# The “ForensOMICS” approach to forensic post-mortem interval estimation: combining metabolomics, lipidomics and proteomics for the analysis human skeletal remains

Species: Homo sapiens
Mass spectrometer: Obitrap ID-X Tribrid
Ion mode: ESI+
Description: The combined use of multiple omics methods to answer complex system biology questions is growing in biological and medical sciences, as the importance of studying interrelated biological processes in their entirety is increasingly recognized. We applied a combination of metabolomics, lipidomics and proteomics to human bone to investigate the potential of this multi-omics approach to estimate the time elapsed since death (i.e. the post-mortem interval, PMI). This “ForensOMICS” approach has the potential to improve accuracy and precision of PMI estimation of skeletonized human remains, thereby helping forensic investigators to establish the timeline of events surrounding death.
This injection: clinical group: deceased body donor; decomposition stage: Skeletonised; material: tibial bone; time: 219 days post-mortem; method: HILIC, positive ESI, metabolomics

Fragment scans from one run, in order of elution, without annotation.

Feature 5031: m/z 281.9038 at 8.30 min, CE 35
Product m/z | norm. int.
--- | ---
157.0930 | 100
116.0655 | 89
94.0729 | 90
81.9311 | 87

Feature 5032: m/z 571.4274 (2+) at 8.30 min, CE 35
Product m/z | norm. int.
--- | ---
862.2901 | 41
433.1458 | 35
371.2305 | 46
301.0845 | 38
265.0514 | 39
206.7569 | 33
182.1274 | 31
173.4615 | 100
145.5468 | 29
142.1981 | 27
135.1120 | 31
133.8293 | 30
133.0855 | 70
117.0282 | 29

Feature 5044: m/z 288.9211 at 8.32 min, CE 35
Product m/z | norm. int.
--- | ---
171.1375 | 78
167.9213 | 38
118.0910 | 39
94.0664 | 37
90.9762 | 100
57.0696 | 89

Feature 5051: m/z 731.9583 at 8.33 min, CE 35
Product m/z | norm. int.
--- | ---
668.4235 | 22
414.7101 | 21
300.0133 | 19
133.0862 | 56
89.0599 | 100
89.0568 | 29
87.0441 | 43

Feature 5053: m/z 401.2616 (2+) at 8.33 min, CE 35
Product m/z | norm. int.
--- | ---
448.5676 | 11
397.2333 | 10
385.2915 | 12
367.3511 | 11
230.7792 | 10
203.6257 | 9
200.1004 | 10
173.4629 | 100
163.7177 | 8
133.0854 | 10
126.9826 | 8
120.7458 | 7
104.2651 | 6
103.3967 | 6
103.0820 | 6
98.2446 | 6
98.2159 | 7
91.8552 | 6
90.2411 | 6
89.0593 | 19

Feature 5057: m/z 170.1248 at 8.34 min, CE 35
Product m/z | norm. int.
--- | ---
160.1451 | 41
147.3753 | 47
147.3659 | 63
147.3564 | 85
147.3471 | 67
147.3377 | 37
140.5877 | 58
118.0406 | 82
106.1476 | 38
103.2375 | 38
75.1637 | 34
67.5597 | 36
66.8774 | 37
64.5995 | 41
58.0648 | 100

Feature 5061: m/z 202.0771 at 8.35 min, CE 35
Product m/z | norm. int.
--- | ---
202.0770 | 26
144.1013 | 100
84.0804 | 4
58.0649 | 5

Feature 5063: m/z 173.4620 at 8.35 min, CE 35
Product m/z | norm. int.
--- | ---
118.1030 | 87
111.9705 | 88
85.0869 | 94
83.9660 | 91
72.0820 | 97
65.0488 | 100

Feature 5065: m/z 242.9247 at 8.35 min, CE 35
Product m/z | norm. int.
--- | ---
195.3189 | 47
191.3301 | 42
185.4419 | 49
173.4733 | 39
173.4658 | 99
173.4574 | 100
89.0195 | 41
79.7005 | 50
76.4254 | 43
74.3721 | 42
71.0935 | 42
64.8405 | 49
64.3373 | 42

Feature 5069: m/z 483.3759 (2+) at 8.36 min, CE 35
Product m/z | norm. int.
--- | ---
783.9084 | 64
568.5953 | 59
340.2066 | 54
233.8067 | 46
173.4603 | 100
150.2077 | 44
147.3932 | 47
147.3860 | 45
147.3754 | 36
147.3661 | 84
147.3557 | 93
147.3472 | 84
147.3378 | 44
143.4322 | 43
129.8089 | 40
117.0336 | 38
106.9844 | 41

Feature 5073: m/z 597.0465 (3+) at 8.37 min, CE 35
Product m/z | norm. int.
--- | ---
645.0192 | 17
553.0658 | 16
212.5007 | 12
208.2225 | 15
177.1116 | 27
173.4669 | 39
173.4576 | 100
149.9226 | 11
145.9938 | 13

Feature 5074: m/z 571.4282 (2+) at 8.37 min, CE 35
Product m/z | norm. int.
--- | ---
830.6600 | 12
719.6685 | 15
492.3665 | 15
459.4565 | 13
352.0482 | 15
320.4577 | 12
268.8459 | 13
227.5623 | 13
214.7973 | 11
173.4626 | 100
140.3119 | 9
133.0853 | 31
130.5088 | 11
129.9885 | 9
128.7403 | 8
124.5273 | 10
121.4554 | 8
117.5317 | 9
109.7066 | 8
107.8812 | 7
